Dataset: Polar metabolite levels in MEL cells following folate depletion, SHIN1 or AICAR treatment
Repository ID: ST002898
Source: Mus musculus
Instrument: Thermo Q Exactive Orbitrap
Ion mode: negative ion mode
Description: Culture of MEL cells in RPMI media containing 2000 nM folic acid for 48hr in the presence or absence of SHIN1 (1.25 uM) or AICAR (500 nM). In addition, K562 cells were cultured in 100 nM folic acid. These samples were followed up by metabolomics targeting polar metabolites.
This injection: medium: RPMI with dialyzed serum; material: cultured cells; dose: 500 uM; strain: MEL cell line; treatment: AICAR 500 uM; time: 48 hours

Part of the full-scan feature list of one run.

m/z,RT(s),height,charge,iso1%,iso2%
74.968,1102,4.8e5,-,-,-
177.931,1102,2.0e5,-,-,-
376.810,1102,1.6e5,-,-,-
422.797,1102,1.5e5,-,-,-
558.712,1102,1.3e5,-,-,-
362.795,1102,1.2e5,-,-,-
554.676,1102,1.2e5,-,-,-
718.608,1102,1.2e5,-,-,-
236.848,1102,1.0e5,-,-,-
314.850,1102,9.4e4,-,-,-
696.626,1102,9.3e4,-,-,-
484.733,1102,9.3e4,-,-,-
300.859,1102,8.9e4,-,-,-
418.761,1102,8.7e4,-,-,-
658.669,1102,8.3e4,-,-,-
236.851,1102,8.3e4,-,-,-
720.606,1102,8.1e4,-,-,-
674.619,1102,7.2e4,-,-,-
294.825,1103,9.3e5,-,-,-
634.624,1103,2.4e5,-,-,-
598.666,1103,1.8e5,-,-,-
520.754,1103,1.1e5,-,-,-
500.707,1103,9.5e4,-,-,-
734.581,1103,9.0e4,-,-,-
698.624,1103,7.9e4,-,-,-
216.915,1104,1.1e6,-,-,-
496.711,1104,1.1e6,1,5,44
436.773,1104,6.5e5,-,-,-
512.684,1104,4.2e5,1,6,-
474.729,1104,3.6e5,-,-,-
596.668,1104,3.2e5,-,-,-
141.973,1104,2.6e5,-,-,-
438.771,1104,2.6e5,-,-,-
97.984,1104,2.3e5,-,-,-
636.623,1104,1.4e5,-,-,-
756.565,1104,1.0e5,-,-,-
210.881,1104,1.0e5,-,-,-
298.876,1104,9.2e4,-,-,-
378.769,1104,8.7e4,-,-,-
340.813,1104,8.1e4,-,-,-
568.652,1104,7.8e4,-,-,-
574.686,1104,7.6e4,-,-,-
150.947,1104,7.1e4,-,-,-
119.001,1104,7.0e4,-,-,-
162.947,1106,6.2e5,-,-,-
430.739,1106,6.0e5,1,4,46
260.905,1106,4.2e5,-,-,-
298.861,1106,4.1e5,1,5,-
254.871,1106,3.3e5,-,-,-
218.914,1106,1.8e5,-,-,-
398.817,1106,1.6e5,-,-,-
536.729,1106,1.5e5,-,-,-
392.784,1106,1.2e5,-,-,-
172.926,1107,4.6e5,-,-,-
161.952,1107,1.9e5,-,-,-
476.727,1107,1.5e5,-,-,-
612.643,1107,1.5e5,-,-,-
296.823,1107,1.1e5,-,-,-
614.641,1107,7.9e4,-,-,-
240.857,1109,2.1e5,-,-,-
514.683,1109,1.9e5,-,-,-
116.955,1109,1.6e5,-,-,-
116.963,1109,1.4e5,-,-,-
156.939,1109,1.2e5,-,-,-
232.905,1109,1.1e5,-,-,-
174.924,1109,9.1e4,-,-,-
256.869,1109,8.3e4,-,-,-
293.830,1109,7.8e4,-,-,-
674.645,1109,7.5e4,-,-,-
650.599,1109,7.2e4,-,-,-
238.884,1109,7.0e4,-,-,-
172.917,1110,9.3e4,-,-,-
224.165,1113,7.4e4,-,-,-
154.998,1113,7.3e4,-,-,-
94.993,1115,4.7e5,-,-,-
117.954,1115,9.3e4,-,-,-
173.009,1122,3.2e5,-,-,-
120.972,1124,2.1e5,-,-,-
96.977,1125,1.0e5,-,-,-
105.019,1127,3.2e5,-,-,-
94.993,1128,5.1e5,-,-,-
448.789,1130,8.4e4,-,-,-
366.844,1134,9.8e4,-,-,-
432.815,1134,7.1e4,-,-,-
89.024,1137,1.7e5,-,-,-
116.928,1139,1.1e5,-,-,-
244.905,1140,2.0e5,-,-,-
94.993,1142,5.3e5,-,-,-
350.870,1142,9.5e4,-,-,-
416.841,1142,6.9e4,-,-,-
105.019,1143,3.2e5,-,-,-
146.966,1145,3.1e5,-,-,-
116.928,1145,1.6e5,-,-,-
310.877,1145,1.2e5,-,-,-
94.993,1151,5.4e5,-,-,-
96.977,1151,8.9e4,-,-,-
75.009,1154,1.7e5,-,-,-
116.959,1157,2.8e5,-,-,-
96.977,1160,9.1e4,-,-,-
116.959,1166,2.4e5,-,-,-
120.972,1170,2.0e5,-,-,-
75.009,1172,1.9e5,-,-,-
105.019,1179,3.1e5,-,-,-
89.024,1179,1.9e5,-,-,-
75.009,1179,1.6e5,-,-,-
96.977,1179,8.7e4,-,-,-
105.019,1188,2.5e5,-,-,-
116.928,1189,1.8e5,-,-,-
96.977,1194,8.0e4,-,-,-
94.993,1195,6.5e5,-,-,-
96.977,1204,9.1e4,-,-,-
94.993,1212,7.2e5,-,-,-
128.035,1212,1.4e5,-,-,-
105.019,1213,3.1e5,-,-,-
120.972,1215,2.3e5,-,-,-
75.009,1221,1.7e5,-,-,-
99.009,1222,1.4e5,-,-,-
96.977,1222,9.3e4,-,-,-
94.993,1230,7.1e5,-,-,-
90.971,1230,1.3e5,-,-,-
120.972,1234,2.3e5,-,-,-
94.993,1242,7.9e5,-,-,-
94.993,1249,7.8e5,-,-,-
96.977,1249,9.4e4,-,-,-
